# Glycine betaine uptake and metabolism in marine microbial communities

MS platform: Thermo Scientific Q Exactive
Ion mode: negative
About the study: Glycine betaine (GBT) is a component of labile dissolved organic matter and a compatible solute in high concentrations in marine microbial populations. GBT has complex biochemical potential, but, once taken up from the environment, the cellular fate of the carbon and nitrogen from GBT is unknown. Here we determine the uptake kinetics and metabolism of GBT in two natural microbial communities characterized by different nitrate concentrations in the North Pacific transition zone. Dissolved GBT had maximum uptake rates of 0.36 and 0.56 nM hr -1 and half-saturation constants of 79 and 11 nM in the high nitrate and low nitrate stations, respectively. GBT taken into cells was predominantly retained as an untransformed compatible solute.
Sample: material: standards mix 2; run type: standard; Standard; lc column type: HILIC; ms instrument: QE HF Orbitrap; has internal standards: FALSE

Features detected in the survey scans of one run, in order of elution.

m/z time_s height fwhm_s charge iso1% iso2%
72.0078 5 8.2e5 4 - - -
114.0185 5 8.0e5 4 - - -
87.0075 5 7.4e5 4 - - -
100.0392 5 6.4e5 4 - - -
88.0028 5 6.3e5 6 - - -
74.0235 5 6.3e5 5 - - -
115.0025 5 5.5e5 6 - - -
100.0028 5 4.8e5 4 - - -
71.0126 5 3.9e5 4 - - -
128.0342 5 3.4e5 5 - - -
103.0388 5 2.2e5 4 - - -
98.9547 5 2.0e5 4 - - -
113.0232 5 1.1e5 4 - - -
96.9686 7 2.9e5 10 - - -
112.9845 8 3.3e5 20 - - -
283.6373 8 1.4e5 7 - - -
61.0166 9 7.9e5 8 - - -
112.9981 9 4.4e5 14 - - -
61.0268 9 2.3e5 5 - - -
129.0911 9 1.9e5 67 - - -
101.0232 9 1.4e5 7 - - -
146.9650 9 9.7e4 5 - - -
60.9667 10 8.1e5 5 - - -
65.9972 10 4.6e5 14 - - -
69.0082 10 3.3e5 13 - - -
73.0157 10 2.9e5 4 - - -
87.0188 10 2.6e5 7 - - -
109.0509 10 2.3e5 14 - - -
82.0286 11 7.7e5 16 - - -
99.0076 11 1.5e5 8 - - -
284.2679 12 3.8e5 79 - - -
60.9570 12 1.8e5 8 - - -
178.9022 13 1.6e5 34 - - -
117.0446 14 1.2e5 11 - - -
68.0130 15 8.6e5 17 - - -
95.0239 15 4.5e5 17 - - -
154.0865 15 1.5e5 16 - - -
108.0192 16 4.6e5 11 - - -
123.0666 16 3.3e5 15 - - -
104.0243 16 2.5e5 14 - - -
227.9624 16 2.2e5 6 - - -
98.0348 16 1.5e5 14 - - -
157.0114 17 1.4e5 8 - - -
99.0188 18 3.9e5 13 - - -
256.2364 18 3.5e5 43 - - -
93.0082 18 3.2e5 18 - - -
84.0442 18 1.2e5 8 - - -
137.0458 18 1.1e5 6 - - -
91.0209 20 4.3e5 63 - - -
227.9567 20 2.3e5 8 - - -
92.0494 20 1.4e5 51 - - -
115.0389 20 1.3e5 21 - - -
178.0615 20 1.1e5 7 - - -
186.0779 21 8.6e5 6 - - -
177.0775 21 6.0e5 6 - - -
124.0505 21 5.1e5 10 - - -
146.0714 21 4.6e5 9 - - -
107.0240 21 4.0e5 16 - - -
187.0619 21 3.6e5 7 - - -
185.0825 21 3.4e5 18 - - -
61.0044 21 2.6e5 17 - - -
188.0933 21 2.5e5 12 - - -
61.0360 21 2.5e5 23 - - -
243.0999 21 2.1e5 5 - - -
146.0350 21 1.7e5 12 - - -
92.0323 21 1.4e5 7 - - -
228.0889 21 1.4e5 18 - - -
60.8695 22 5.2e5 11 - - -
135.0665 22 3.5e5 16 - - -
94.0286 22 1.6e5 8 - - -
166.0615 22 1.3e5 12 - - -
162.0777 23 4.1e5 18 - - -
161.0825 23 4.0e5 22 - - -
213.0887 23 2.9e5 12 - - -
200.0936 23 2.9e5 20 - - -
199.0733 23 2.5e5 7 - - -
204.0886 23 2.3e5 17 - - -
60.9737 23 2.1e5 7 - - -
158.0715 23 2.1e5 9 - - -
133.0397 23 2.1e5 14 - - -
174.0666 23 1.7e5 13 - - -
118.9317 24 1.0e5 9 - - -
138.9094 24 1.4e5 36 - - -
280.2646 24 9.9e4 15 - - -
60.8695 25 5.0e5 8 - - -
164.0345 25 1.9e5 22 - - -
138.0187 25 1.4e5 22 - - -
281.2486 26 1.5e5 13 - - -
186.0779 28 5.2e5 4 - - -
111.0552 28 4.9e5 8 - - -
66.0085 28 4.7e5 7 - - -
61.0268 28 2.8e5 25 - - -
195.9053 28 1.8e5 13 - - -
336.3276 28 1.7e5 13 - - -
61.0090 28 1.5e5 27 - - -
227.9492 28 1.4e5 10 - - -
194.9053 29 7.4e5 63 - - -
87.0188 30 1.4e5 31 - - -
102.0549 31 1.9e5 85 - - -
183.0669 31 1.8e5 6 - - -
89.0232 31 1.1e5 29 - - -
125.0345 32 1.9e5 23 - - -
325.1845 32 1.3e5 55 - - -
133.0397 33 1.6e5 11 - - -
228.9318 33 1.1e5 9 - - -
82.9598 33 8.3e4 10 - - -
80.0105 36 1.4e5 16 - - -
131.0353 38 8.7e5 6 - - -
136.0506 38 7.7e5 9 - - -
148.0507 38 7.6e5 6 - - -
171.0668 38 7.6e5 6 - - -
159.0667 38 7.3e5 7 - - -
134.0348 38 6.9e5 4 - - -
110.0348 38 4.9e5 15 - - -
189.0775 38 4.4e5 14 - - -
144.0557 38 4.3e5 9 - - -
175.0618 38 4.1e5 14 - - -
65.9972 38 4.0e5 13 - - -
67.0290 38 3.2e5 8 - - -
210.0782 38 2.1e5 17 - - -
156.0558 38 1.8e5 11 - - -
100.0029 38 1.3e5 19 - - -
204.0888 38 1.3e5 11 - - -
227.9435 39 2.3e5 11 - - -
281.2489 39 1.5e5 15 - - -
149.0460 40 3.2e5 12 - - -
111.0189 40 1.5e5 15 - - -
115.0025 41 1.1e5 7 - - -
227.9388 44 2.1e5 5 - - -
98.0348 44 1.6e5 6 - - -
107.0371 44 1.3e5 11 - - -
162.9592 44 9.7e4 5 - - -
157.0115 45 1.2e5 8 - - -
239.1131 45 7.3e4 5 - - -
76.9868 45 2.4e5 11 - - -
60.9783 45 2.3e5 29 - - -
311.1690 45 1.5e5 43 - - -
115.0390 45 1.4e5 38 - - -
61.0164 46 8.6e5 7 - - -
61.0098 46 1.6e5 8 - - -
239.1400 46 1.3e5 27 - - -
80.9156 46 1.3e5 20 - - -
138.9094 47 8.9e4 10 - - -
63.9995 48 1.5e5 10 - - -
336.3274 48 1.5e5 15 - - -
147.0666 50 7.6e5 5 - - -
186.0780 50 6.9e5 5 - - -
144.0557 50 5.4e5 7 - - -
162.0665 50 4.5e5 5 - - -
177.0775 50 4.5e5 4 - - -
107.0239 50 3.9e5 5 - - -
111.0189 50 2.1e5 10 - - -
135.0554 50 1.8e5 9 - - -
61.0050 51 1.9e5 33 - - -
60.8695 53 5.6e5 5 - - -
178.9023 53 1.2e5 8 - - -
228.9319 53 1.2e5 12 - - -
123.0665 57 3.6e5 6 - - -
80.0105 57 1.5e5 21 - - -
122.9664 57 1.4e5 8 - - -
109.0508 57 1.3e5 7 - - -
154.0865 58 2.0e5 48 - - -
227.9295 58 1.8e5 8 - - -
184.0622 58 1.5e5 8 - - -
167.0568 58 1.4e5 14 - - -
60.9736 58 1.3e5 8 - - -
60.9569 60 2.3e5 9 - - -
157.0115 60 1.3e5 13 - - -
119.0240 60 1.2e5 7 - - -
92.0242 60 7.4e5 8 - - -
171.0668 60 6.4e5 7 - - -
68.0130 60 5.5e5 8 - - -
150.0663 60 4.9e5 7 - - -
110.0348 60 4.7e5 8 - - -
66.0085 60 3.9e5 5 - - -
124.0506 60 3.7e5 8 - - -
177.0775 60 3.6e5 7 - - -
138.0663 60 3.5e5 5 - - -
61.0358 60 2.5e5 46 - - -
336.3278 60 1.5e5 7 - - -
104.0242 60 1.3e5 5 - - -
113.0345 60 9.7e4 8 - - -
239.1128 60 8.5e4 7 - - -
130.0400 61 8.6e5 18 - - -
99.0188 61 3.8e5 5 - - -
189.0776 61 3.4e5 10 - - -
210.0781 61 2.4e5 12 - - -
133.0397 61 1.6e5 13 - - -
216.0887 61 1.5e5 8 - - -
158.0715 61 1.3e5 11 - - -
148.0617 61 1.0e5 8 - - -
61.0269 62 3.3e5 51 - - -
146.9651 62 1.2e5 28 - - -
87.0188 63 1.4e5 18 - - -
560.8758 64 2.0e5 38 - - -
311.1689 64 1.8e5 67 - - -
227.9242 65 2.1e5 16 - - -
156.0559 66 1.3e5 10 - - -
117.0183 67 1.5e5 68 - - -
96.9686 67 1.0e5 7 - - -
89.0133 68 2.5e5 9 - - -
141.0004 68 1.5e5 29 - - -
283.6372 68 9.1e4 7 - - -
138.9095 68 8.5e4 5 - - -
214.0803 69 2.5e5 35 - - -
131.0353 70 8.7e5 18 - - -
157.0511 70 8.6e5 7 - - -
133.0509 70 8.4e5 18 - - -
159.0668 70 8.1e5 8 - - -
147.0667 70 8.0e5 8 - - -
186.0780 70 7.7e5 5 - - -
81.0446 70 7.3e5 7 - - -
134.0350 70 7.2e5 8 - - -
124.0505 70 7.2e5 6 - - -
110.0348 70 7.0e5 6 - - -
60.8695 70 7.0e5 23 - - -
122.0349 70 6.3e5 5 - - -
96.0555 70 5.2e5 3 - - -
95.0239 70 5.1e5 17 - - -
173.0826 70 4.9e5 9 - - -
149.0458 70 4.5e5 5 - - -
162.0777 70 4.1e5 8 - - -
185.0826 70 3.5e5 8 - - -
121.0397 70 3.3e5 3 - - -
187.0619 70 2.7e5 6 - - -
202.0730 70 2.7e5 14 - - -
174.0778 70 2.7e5 10 - - -
111.0189 70 2.6e5 7 - - -
183.0669 70 2.6e5 18 - - -
165.0773 70 2.2e5 5 - - -
201.0777 70 2.1e5 14 - - -
119.0240 70 2.0e5 7 - - -
164.0821 70 1.6e5 5 - - -
174.0666 70 1.2e5 5 - - -
280.2652 70 6.8e4 5 - - -
60.9667 71 8.7e5 12 - - -
60.9786 72 1.9e5 18 - - -
61.0080 72 1.4e5 11 - - -
336.3273 72 1.2e5 32 - - -
178.9023 72 1.1e5 10 - - -
89.0232 75 9.1e4 11 - - -
150.0664 76 7.4e5 9 - - -
124.0505 76 4.9e5 5 - - -
61.0165 77 8.3e5 8 - - -
159.0668 77 7.8e5 8 - - -
157.0511 77 7.8e5 3 - - -
131.0353 77 7.8e5 8 - - -
134.0350 77 7.5e5 4 - - -
147.0667 77 7.2e5 5 - - -
163.0617 77 7.0e5 3 - - -
123.0553 77 6.9e5 4 - - -
107.0240 77 4.7e5 8 - - -
213.0887 77 3.3e5 9 - - -
76.9868 77 2.9e5 11 - - -
239.1060 77 2.1e5 14 - - -
227.9200 77 1.9e5 8 - - -
138.0187 79 1.3e5 68 - - -
105.0446 81 8.2e5 4 - - -
111.0552 81 7.9e5 5 - - -
122.0349 81 7.5e5 8 - - -
95.0239 81 5.9e5 4 - - -
138.0662 81 4.9e5 8 - - -
177.0775 81 4.9e5 5 - - -
87.0076 82 1.1e5 41 - - -
122.9664 82 1.1e5 34 - - -
88.0028 85 1.7e5 81 - - -
123.9010 85 1.0e5 10 - - -
163.0617 86 8.4e5 5 - - -
121.0509 86 8.3e5 5 - - -
111.0553 86 7.4e5 5 - - -
82.0286 86 7.2e5 5 - - -
123.0553 86 6.6e5 5 - - -
147.0667 86 6.1e5 5 - - -
171.0668 86 6.1e5 5 - - -
134.0350 86 6.1e5 5 - - -
138.0663 86 5.3e5 4 - - -
124.0506 86 5.3e5 6 - - -
95.0239 86 5.1e5 8 - - -
110.0348 86 5.0e5 10 - - -
67.0290 86 4.8e5 16 - - -
99.0189 86 4.6e5 4 - - -
144.0557 86 4.2e5 17 - - -
65.9972 86 3.9e5 7 - - -
175.0619 86 3.8e5 6 - - -
173.0825 86 3.8e5 8 - - -
149.0459 86 3.7e5 8 - - -
108.0555 86 3.5e5 8 - - -
172.0621 86 3.4e5 7 - - -
189.0776 86 3.3e5 16 - - -
134.0714 86 3.2e5 13 - - -
97.0395 86 3.2e5 11 - - -
69.0081 86 3.1e5 9 - - -
135.0665 86 3.0e5 5 - - -
202.0730 86 2.6e5 14 - - -
136.0506 87 8.2e5 5 - - -
130.0400 87 8.0e5 5 - - -
133.0509 87 8.0e5 9 - - -
131.0352 87 7.9e5 5 - - -
118.0400 87 7.3e5 4 - - -
148.0507 87 7.3e5 5 - - -
157.0511 87 6.8e5 8 - - -
150.0664 87 6.3e5 5 - - -
81.0446 87 5.9e5 8 - - -
122.0348 87 5.6e5 5 - - -
108.0192 87 4.4e5 12 - - -
146.0714 87 3.2e5 9 - - -
96.0080 87 2.1e5 8 - - -
60.9789 87 1.9e5 24 - - -
210.0782 87 1.9e5 6 - - -
72.9919 87 1.2e5 15 - - -
162.9592 88 1.6e5 24 - - -
211.0734 88 1.0e5 6 - - -
60.9826 91 8.6e5 10 - - -
161.0825 91 3.0e5 11 - - -
227.9149 91 1.9e5 19 - - -
96.9762 92 1.6e5 51 - - -
228.9317 93 1.8e5 62 - - -
89.0232 93 8.7e4 10 - - -
61.0173 93 7.4e5 9 - - -
60.8695 93 6.8e5 27 - - -
100.9844 93 2.1e5 27 - - -
61.0055 98 2.3e5 7 - - -
297.1531 98 1.5e5 6 - - -
74.0235 98 1.4e5 6 - - -
157.0113 101 1.2e5 19 - - -
80.9156 101 1.1e5 14 - - -
227.9100 102 2.0e5 17 - - -
60.9839 103 7.7e5 6 - - -
130.0400 103 5.5e5 7 - - -
121.0508 103 4.7e5 14 - - -
90.0086 103 2.0e5 10 - - -
227.2014 103 1.6e5 101 - - -
263.9392 104 3.2e5 5 - - -
447.1349 105 6.2e5 5 - - -
265.9370 105 3.0e5 5 - - -
245.0125 105 1.3e5 5 - - -
118.9258 105 1.2e5 19 - - -
214.0806 106 2.3e5 17 - - -
560.8759 106 1.9e5 17 - - -
239.1062 106 1.3e5 16 - - -
87.0188 106 1.1e5 10 - - -
148.9516 107 2.7e5 6 - - -
108.0192 107 1.7e5 10 - - -
107.0371 107 1.4e5 11 - - -
96.0079 107 1.1e5 20 - - -
92.0494 108 1.7e5 135 - - -
89.0232 108 1.0e5 8 - - -
118.0400 109 5.1e5 6 - - -
123.0553 109 4.6e5 7 - - -
150.0664 109 4.3e5 6 - - -
177.0774 109 3.7e5 8 - - -
122.0349 109 3.7e5 7 - - -
175.0619 109 3.2e5 9 - - -
172.0622 109 3.2e5 5 - - -
146.0713 109 3.1e5 8 - - -
189.0775 109 2.9e5 5 - - -
187.0618 109 2.6e5 7 - - -
225.0892 109 2.2e5 5 - - -
149.0459 109 1.8e5 12 - - -
202.0729 109 1.7e5 10 - - -
160.0508 109 1.6e5 12 - - -
125.0345 109 1.5e5 5 - - -
161.0825 109 1.5e5 6 - - -
174.0778 109 1.5e5 7 - - -
165.0773 109 1.5e5 13 - - -
190.0728 109 1.4e5 6 - - -
336.3274 109 1.3e5 9 - - -
135.0553 109 1.3e5 12 - - -
145.0510 110 7.9e5 7 - - -
92.0242 110 7.1e5 7 - - -
171.0668 110 7.0e5 6 - - -
130.0400 110 6.9e5 5 - - -
105.0447 110 6.5e5 6 - - -
186.0779 110 5.9e5 6 - - -
133.0509 110 5.4e5 6 - - -
159.0668 110 5.0e5 6 - - -
148.0506 110 4.8e5 7 - - -
136.0506 110 4.7e5 6 - - -
134.0350 110 4.7e5 7 - - -
162.0664 110 3.8e5 7 - - -
110.0348 110 3.8e5 7 - - -
173.0825 110 2.8e5 8 - - -
121.0396 110 2.7e5 7 - - -
162.0776 110 2.7e5 12 - - -
200.0937 110 2.5e5 6 - - -
74.0234 110 2.1e5 8 - - -
108.0555 110 1.7e5 7 - - -
60.8695 111 7.3e5 29 - - -
195.9052 111 8.6e4 9 - - -
61.0358 113 3.1e5 42 - - -
128.0342 113 7.7e4 7 - - -
399.0844 115 4.1e5 7 - - -
227.9074 115 2.1e5 8 - - -
229.1442 115 1.5e5 6 - - -
239.1400 115 1.3e5 51 - - -
545.2350 116 3.0e5 8 - - -
61.0029 118 4.0e5 7 - - -
171.1383 118 3.3e5 156 - - -
503.2247 118 1.6e5 7 - - -
136.0506 119 6.7e5 7 - - -
